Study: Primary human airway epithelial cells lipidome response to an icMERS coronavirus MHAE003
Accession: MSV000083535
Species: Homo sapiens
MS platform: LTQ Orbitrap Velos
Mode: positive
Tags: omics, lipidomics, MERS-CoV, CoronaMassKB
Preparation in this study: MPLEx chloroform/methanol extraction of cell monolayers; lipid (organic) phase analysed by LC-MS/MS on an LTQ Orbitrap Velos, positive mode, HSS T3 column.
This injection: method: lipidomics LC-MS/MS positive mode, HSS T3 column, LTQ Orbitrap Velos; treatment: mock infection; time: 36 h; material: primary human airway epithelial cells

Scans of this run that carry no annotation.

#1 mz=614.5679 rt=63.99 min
579.676(999) | 558.503(951) | 595.727(747) | 551.674(721) | 596.729(658) |
313.311(591) | 341.391(569) | 597.619(400) | 498.249(400) | 292.264(244) |
557.667(157) | 357.252(151) | 385.426(122) | 483.654(97) | 356.397(86) |
550.774(69) | 427.451(64) | 384.452(57) | 359.128(52) | 578.993(51) |
358.239(50) | 552.722(49) | 482.688(47) | 499.224(46) | 580.760(43) |
284.200(37) | 415.403(33) | 204.154(33) | 555.732(32) | 398.489(32) |
502.587(31) | 353.438(31) | 572.070(30) | 554.477(28) | 386.273(27) |
456.464(27)

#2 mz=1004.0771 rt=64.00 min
496.598(999) | 508.594(788) | 985.929(269) | 986.947(64) | 892.960(61) |
443.403(58) | 944.167(54) | 679.604(53) | 715.892(52) | 419.479(51) |
941.716(49) | 960.040(44) | 988.016(42) | 891.832(42) | 311.373(39) |
388.260(38) | 575.526(37) | 445.437(37) | 398.239(36) | 497.246(35) |
634.683(34) | 506.607(34) | 795.910(33) | 968.355(33) | 659.761(32) |
665.604(31) | 429.393(31) | 582.828(31) | 688.023(31) | 901.851(29) |
880.018(29) | 721.601(29) | 469.344(26) | 759.936(26) | 972.075(26) |
887.858(25)

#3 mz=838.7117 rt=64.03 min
655.617(999) | 779.609(414) | 146.981(171) | 654.612(124) | 184.072(78) |
207.997(58) | 778.600(28) | 615.624(25)

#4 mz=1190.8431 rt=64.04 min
1029.095(999) | 1172.930(383) | 704.969(349) | 1029.972(284) | 1131.175(247) |
1086.449(242) | 1110.847(207) | 862.433(164) | 1028.070(162) | 722.682(158) |
1079.058(157) | 630.672(151) | 886.325(146) | 613.622(135) | 867.127(130) |
1155.254(130) | 686.866(130) | 856.861(119) | 851.865(111) | 557.848(111) |
532.508(109) | 490.517(108) | 578.456(107) | 685.883(94) | 534.396(94) |
703.880(92) | 543.580(91) | 1156.358(88) | 905.780(87) | 589.625(79) |
1078.386(78) | 852.797(78) | 1016.860(78) | 561.292(75) | 604.385(74) |
1005.192(73)

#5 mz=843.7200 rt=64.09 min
184.027(999) | 825.850(327) | 185.028(266) | 658.693(214) | 186.033(87) |
825.173(34) | 657.679(33)

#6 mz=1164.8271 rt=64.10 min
1147.176(999) | 660.957(884) | 678.949(698) | 1003.000(674) | 841.011(368) |
293.342(367) | 677.940(362) | 590.500(273) | 562.488(267) | 549.635(218) |
659.843(211) | 918.682(193) | 676.840(161) | 1090.222(160) | 683.480(150) |
801.273(149) | 658.951(148) | 646.774(146) | 1133.213(140) | 647.713(126) |
1134.831(114) | 972.866(70) | 456.096(69) | 587.797(67) | 858.859(65) |
472.563(63) | 827.000(59) | 804.823(30)

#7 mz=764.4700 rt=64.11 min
408.485(999) | 407.444(328) | 747.683(263) | 507.223(212) | 322.044(210) |
747.039(209) | 283.084(149) | 509.200(120) | 285.153(114) | 432.209(113) |
508.197(108) | 284.057(106) | 433.193(94) | 746.061(87) | 281.126(86) |
506.194(84) | 282.113(72) | 640.726(71) | 431.115(69) | 323.110(65) |
505.141(51) | 434.253(49) | 435.232(45) | 184.117(45) | 409.350(43) |
579.603(39) | 643.967(29) | 185.161(28) | 345.137(28) | 286.096(27) |
343.134(24) | 417.857(23) | 665.871(22)

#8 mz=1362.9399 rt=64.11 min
1345.161(999) | 635.440(923) | 1327.639(910) | 1160.126(879) | 1303.419(807) |
1292.751(644) | 1158.698(573) | 1277.328(404) | 323.247(377) | 1302.411(338) |
979.978(312) | 760.630(216) | 716.960(197)

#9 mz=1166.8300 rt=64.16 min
1148.975(999) | 1055.239(392) | 556.472(282) | 606.540(189) | 995.016(180) |
1137.164(159) | 555.327(158) | 562.438(157) | 1120.902(139) | 564.454(134) |
1077.088(132) | 832.949(129) | 1150.175(121) | 591.556(118) | 592.546(113) |
614.614(106) | 538.601(104) | 926.968(84) | 607.597(83) | 953.260(79) |
990.816(78) | 1036.766(78) | 1135.405(73) | 839.772(69) | 392.770(61) |
676.631(57) | 581.274(56) | 590.610(52) | 1108.142(52) | 1078.818(51) |
661.732(48) | 355.226(40) | 1021.125(37) | 493.438(37) | 950.974(33) |
716.950(30)

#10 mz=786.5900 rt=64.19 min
184.110(999) | 645.762(690) | 393.370(300) | 392.341(241) | 768.829(195) |
394.407(185) | 391.358(155) | 767.847(118) | 390.347(102) | 395.454(77) |
365.411(48) | 364.360(37) | 422.516(35) | 522.634(24) | 728.869(22) |
601.550(21) | 447.445(21)

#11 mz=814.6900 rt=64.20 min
184.067(999) | 629.665(311) | 796.855(295) | 673.841(195) | 185.091(64) |
652.793(22)

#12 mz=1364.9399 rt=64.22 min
1347.761(999) | 675.916(966) | 1208.372(842) | 997.904(612) | 778.701(579) |
540.416(546) | 1079.043(500) | 1002.122(398) | 872.051(379) | 659.769(364) |
1316.228(347) | 872.660(340) | 515.186(338) | 1219.106(323) | 1184.872(318) |
1258.457(311) | 1162.073(311) | 1026.873(305) | 1145.982(286) | 790.438(275) |
1177.959(273) | 956.732(264) | 817.498(262) | 843.510(254) | 1217.436(245) |
1287.358(242) | 1277.860(210) | 655.854(191) | 772.669(155) | 1042.220(134) |
961.097(115) | 870.025(74) | 935.306(69)

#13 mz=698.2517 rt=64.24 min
225.042(999) | 221.084(997) | 239.094(718) | 149.044(662) | 299.061(596) |
295.102(375) | 281.050(301) | 167.055(266) | 369.121(149) | 355.069(109) |
313.113(79) | 227.021(55) | 209.011(49) | 359.027(40) | 285.008(38) |
207.031(24)

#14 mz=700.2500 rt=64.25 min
225.042(999) | 221.084(983) | 149.044(709) | 239.094(683) | 299.061(457) |
167.055(348) | 295.102(333) | 223.080(318) | 227.038(291) | 301.058(270) |
222.084(259) | 226.042(246) | 241.091(242) | 297.100(220) | 281.050(220) |
240.095(178) | 300.061(171) | 283.047(125) | 296.102(123) | 151.041(122) |
371.119(112) | 369.121(110) | 150.043(95) | 282.051(90) | 370.122(81) |
357.069(80) | 355.070(75) | 356.069(63) | 313.114(59) | 169.052(51) |
168.054(39) | 315.108(38) | 209.010(32) | 359.027(22) | 314.112(22) |
361.028(20)

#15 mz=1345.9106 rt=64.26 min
1328.312(999) | 1314.013(603) | 1228.167(572) | 1257.253(409) | 1282.991(399) |
1330.663(393) | 836.046(347) | 1310.250(320) | 1039.992(304) | 577.735(284) |
1034.333(282) | 801.897(270) | 1173.383(251) | 1029.584(245) | 1038.152(244) |
617.945(229) | 1140.166(220) | 522.703(209) | 1226.173(209) | 1299.798(205) |
1021.333(201) | 1252.352(193) | 547.676(190) | 1213.483(175) | 803.822(148) |
780.153(136) | 622.612(110) | 494.685(83) | 1285.611(58) | 496.373(43)

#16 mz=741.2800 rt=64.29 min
723.955(999) | 722.828(930) | 609.932(505) | 681.630(478) | 683.884(317) |
705.767(234) | 439.391(189) | 370.445(174) | 600.559(169) | 704.852(131) |
680.900(128) | 684.713(126) | 724.797(117) | 599.749(115) | 698.655(112) |
685.704(96) | 711.265(94) | 677.845(92) | 562.562(92) | 574.376(90) |
588.751(84) | 579.898(81) | 669.389(79) | 627.549(79) | 591.951(72) |
709.553(72) | 628.859(71) | 564.554(69) | 470.525(65) | 569.971(62) |
468.434(59) | 697.713(58) | 679.033(57) | 557.674(56) | 459.424(55) |
499.473(54)

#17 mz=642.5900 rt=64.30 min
264.268(999) | 456.467(588) | 455.464(570) | 292.299(444) | 399.401(389) |
409.458(328) | 400.404(317) | 410.461(285) | 353.396(273) | 624.663(254) |
354.398(226) | 454.459(159) | 352.390(154) | 608.660(126) | 470.483(110) |
398.398(110) | 408.455(97) | 262.252(65) | 497.551(63) | 297.333(62) |
469.484(56) | 106.905(55) | 624.582(53) | 146.154(49) | 414.417(45) |
499.909(41) | 336.138(41) | 196.963(36) | 600.170(36) | 409.230(34) |
595.991(34) | 621.732(32) | 495.322(32) | 227.043(32) | 134.837(30)

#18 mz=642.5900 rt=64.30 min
624.785(999) | 623.796(511) | 456.527(305) | 353.426(267) | 264.280(253) |
607.680(194) | 625.663(189) | 497.664(149) | 400.490(144) | 454.538(129) |
608.869(97) | 469.555(77) | 342.373(65) | 470.573(58) | 426.500(50) |
496.760(49) | 370.438(49) | 606.809(46) | 468.652(39) | 340.373(38) |
343.342(36) | 525.723(35) | 424.500(32) | 605.764(32) | 582.731(31) |
355.400(31) | 579.958(31) | 484.653(29) | 309.272(26) | 537.628(25) |
509.562(24) | 381.468(21) | 511.677(21)

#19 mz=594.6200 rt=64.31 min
576.724(999) | 295.342(838) | 267.313(754) | 323.402(514) | 239.247(447) |
577.699(151) | 328.394(142) | 565.827(117) | 548.726(99) | 312.359(99) |
300.367(95) | 564.791(56) | 558.775(54) | 575.822(45) | 566.749(37) |
268.267(35) | 282.355(30) | 311.303(28)

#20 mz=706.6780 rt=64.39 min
184.073(999) | 185.076(141) | 264.265(31) | 651.488(30) | 479.748(26) |
623.182(24) | 695.362(23) | 145.068(21) | 167.932(21) | 94.933(20) |
127.092(20) | 106.909(20)

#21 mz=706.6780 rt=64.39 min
649.705(999) | 689.806(908) | 184.073(697) | 688.859(611) | 631.759(475) |
690.812(353) | 651.808(288) | 648.766(190) | 651.197(173) | 185.123(167) |
580.523(146) | 647.849(133) | 620.753(132) | 609.771(111) | 534.802(97) |
660.936(95) | 630.775(89) | 659.998(89) | 581.598(85) | 675.754(83) |
579.795(83) | 672.831(82) | 566.744(73) | 644.878(72) | 646.892(72) |
670.989(71) | 606.811(70) | 497.377(67) | 676.765(65) | 618.766(64) |
677.727(59) | 619.761(59) | 699.246(58) | 658.641(53) | 634.802(52) |
602.666(51)

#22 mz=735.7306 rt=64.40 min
648.691(999) | 184.016(855) | 630.788(615) | 717.773(522) | 716.808(295) |
718.794(226) | 677.731(188) | 594.680(182) | 652.662(170) | 691.653(169) |
369.430(149) | 653.787(139) | 679.659(135) | 185.002(131) | 368.353(124) |
166.093(111) | 569.679(81) | 700.839(74) | 699.813(73) | 675.709(62) |
651.780(53) | 678.834(53) | 550.670(53) | 450.440(52) | 465.479(52) |
703.886(48) | 692.686(47) | 497.462(46) | 451.524(45) | 663.618(43) |
551.652(42) | 549.757(41) | 688.941(40) | 467.446(40) | 649.796(40) |
618.645(39)

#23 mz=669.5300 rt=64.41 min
613.589(999) | 557.535(100) | 614.359(52) | 650.805(46) | 651.772(33)

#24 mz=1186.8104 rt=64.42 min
1024.942(999) | 1025.932(211)

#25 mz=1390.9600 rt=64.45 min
843.491(999) | 825.546(729) | 844.518(342) | 547.711(281) | 826.480(266) |
1024.944(243) | 577.718(226) | 689.611(225) | 931.078(213) | 1146.500(161) |
1136.842(158) | 1090.973(146) | 718.831(141) | 1026.973(137) | 803.578(125) |
1068.056(124) | 1108.951(118) | 1373.384(116) | 1089.054(113) | 966.015(113) |
801.668(109) | 1015.959(108) | 1331.293(106) | 1275.068(101) | 1135.768(98) |
1255.188(97) | 1372.633(97) | 624.499(93) | 770.727(93) | 851.589(73) |
618.676(73) | 1374.232(64) | 817.949(60) | 820.913(59) | 941.357(53) |
786.577(51)

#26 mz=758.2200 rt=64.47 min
184.073(999) | 299.061(386) | 359.027(242) | 415.035(216) | 281.050(189) |
355.069(186) | 149.044(148) | 221.084(129) | 429.087(128) | 341.016(96) |
225.042(84) | 239.094(81) | 167.055(66) | 503.105(66) | 344.976(40) |
285.009(26) | 395.351(23) | 640.661(21)

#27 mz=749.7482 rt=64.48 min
731.836(999) | 184.074(421) | 707.754(268) | 693.771(242) | 732.709(218) |
691.828(216) | 689.812(160) | 608.746(157) | 625.750(149) | 731.043(106) |
713.788(101) | 714.852(94) | 717.844(93) | 430.468(91) | 605.676(82) |
633.705(77) | 535.544(76) | 733.385(73) | 706.740(72) | 617.560(70) |
564.715(69) | 465.445(68) | 618.791(68) | 563.789(66) | 677.680(66) |
579.843(65) | 740.315(63) | 649.930(63) | 652.617(61) | 551.607(60) |
521.354(58) | 721.867(58) | 741.597(57) | 626.675(53) | 694.833(53) |
511.534(52)

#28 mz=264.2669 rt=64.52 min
207.212(999) | 204.223(912) | 246.240(730) | 206.195(348) | 178.046(326) |
205.087(316) | 191.145(303) | 245.115(283) | 137.042(250) | 107.064(229) |
192.082(225) | 221.247(223) | 164.152(192) | 193.152(189) | 135.048(126) |
82.919(126) | 236.267(116) | 149.107(114) | 202.223(114) | 139.098(110) |
218.253(95) | 124.124(89) | 235.251(86) | 105.027(83) | 194.118(82) |
181.177(80) | 189.185(78) | 119.126(77) | 79.107(64) | 222.189(52) |
133.955(46) | 138.068(40) | 147.948(33)

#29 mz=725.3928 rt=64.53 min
351.430(999) | 669.614(652) | 707.799(648) | 708.546(506) | 706.794(340) |
681.628(298) | 339.948(200) | 333.356(183) | 666.755(171) | 364.339(138) |
608.854(118) | 682.736(116) | 594.839(106) | 668.735(101) | 578.879(95) |
627.767(86) | 664.787(71) | 667.733(70) | 689.890(61) | 613.588(58) |
650.844(51) | 386.424(47) | 651.688(46) | 665.643(44) | 468.541(42) |
459.407(41) | 692.841(37) | 579.783(35) | 519.671(34) | 361.405(33) |
626.841(32) | 694.743(32) | 601.710(32) | 637.734(31) | 365.203(29) |
678.788(29)

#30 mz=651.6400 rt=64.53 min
633.767(999) | 634.724(367) | 632.861(92) | 595.650(57) | 605.787(56) |
615.875(48) | 593.695(44) | 631.815(37) | 520.793(34) | 551.715(31) |
591.611(26) | 593.025(26) | 616.806(24) | 635.571(23)

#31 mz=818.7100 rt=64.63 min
184.023(999) | 633.701(357) | 800.855(253) | 184.992(220) | 186.087(78) |
632.998(21)

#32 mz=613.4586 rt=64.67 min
264.268(999) | 501.335(957) | 557.398(809) | 445.273(806) | 613.461(271) |
500.327(240) | 496.544(229) | 265.271(220) | 539.386(138) | 236.236(131) |
389.210(83) | 483.324(38) | 237.240(23)

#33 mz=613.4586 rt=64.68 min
557.481(999) | 501.434(296) | 264.283(239) | 265.272(61) | 595.687(47) |
445.334(40) | 594.709(40) | 556.604(38) | 539.472(33) | 558.453(24) |
500.566(24) | 236.253(22)

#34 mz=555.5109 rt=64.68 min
201.153(999) | 173.148(296) | 537.638(196) | 536.675(111) | 219.169(98) |
538.718(75) | 243.174(62) | 145.091(52) | 203.194(42) | 261.254(39) |
217.177(36) | 499.591(29) | 202.236(25) | 158.195(22)

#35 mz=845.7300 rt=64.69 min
184.022(999) | 660.705(459) | 827.965(226) | 185.005(215) | 186.014(66) |
659.729(54) | 827.083(38)

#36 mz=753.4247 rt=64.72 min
379.393(999) | 361.420(355) | 736.528(312) | 340.024(190) | 735.871(173) |
697.638(82)

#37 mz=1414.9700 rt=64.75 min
1397.544(999) | 869.540(914) | 1050.890(626) | 843.611(579) | 1213.147(534) |
639.613(506) | 1221.123(446) | 1356.430(370) | 1209.040(363) | 1225.435(359) |
1396.537(312) | 787.830(305) | 871.708(296) | 724.708(276) | 1123.847(273) |
573.521(269) | 1274.560(259) | 696.861(252) | 857.131(242) | 1045.801(212) |
1160.962(208) | 1390.147(204) | 569.307(193) | 1388.301(191) | 879.054(185) |
1355.555(181) | 1299.958(181) | 1178.728(175) | 782.650(171) | 808.759(167) |
1387.145(165) | 1357.220(165) | 1138.454(164) | 840.526(160) | 668.532(160) |
1041.959(158)

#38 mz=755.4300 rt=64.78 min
379.470(999) | 381.400(657) | 738.336(649) | 380.412(431) | 737.308(174) |
342.055(105) | 340.082(87) | 739.102(82) | 393.395(66) | 365.444(61) |
364.350(56) | 235.295(49) | 701.108(47) | 699.685(45) | 382.259(35) |
391.316(35) | 712.752(34) | 623.790(33) | 624.782(32) | 527.597(29) |
340.936(29) | 454.434(28) | 698.736(24) | 609.869(21) | 433.481(21) |
693.840(20) | 277.292(20)

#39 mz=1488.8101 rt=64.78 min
1471.578(999) | 1411.867(631) | 855.685(521) | 1408.677(508) | 1052.140(451) |
1470.252(399) | 1232.902(346) | 874.487(345) | 326.249(333) | 880.781(316) |
1186.826(253) | 891.548(242) | 1429.593(211) | 434.360(200) | 1098.990(183) |
901.803(172) | 1457.104(170) | 803.617(170) | 1453.401(169) | 1235.899(162) |
717.671(121) | 1385.361(104) | 1143.998(83) | 851.796(70)

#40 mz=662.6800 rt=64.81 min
644.740(999) | 607.477(143) | 645.773(110) | 462.447(60) | 368.405(56) |
606.589(33) | 588.761(26) | 604.719(23) | 626.819(23) | 603.905(22) |
602.807(21)
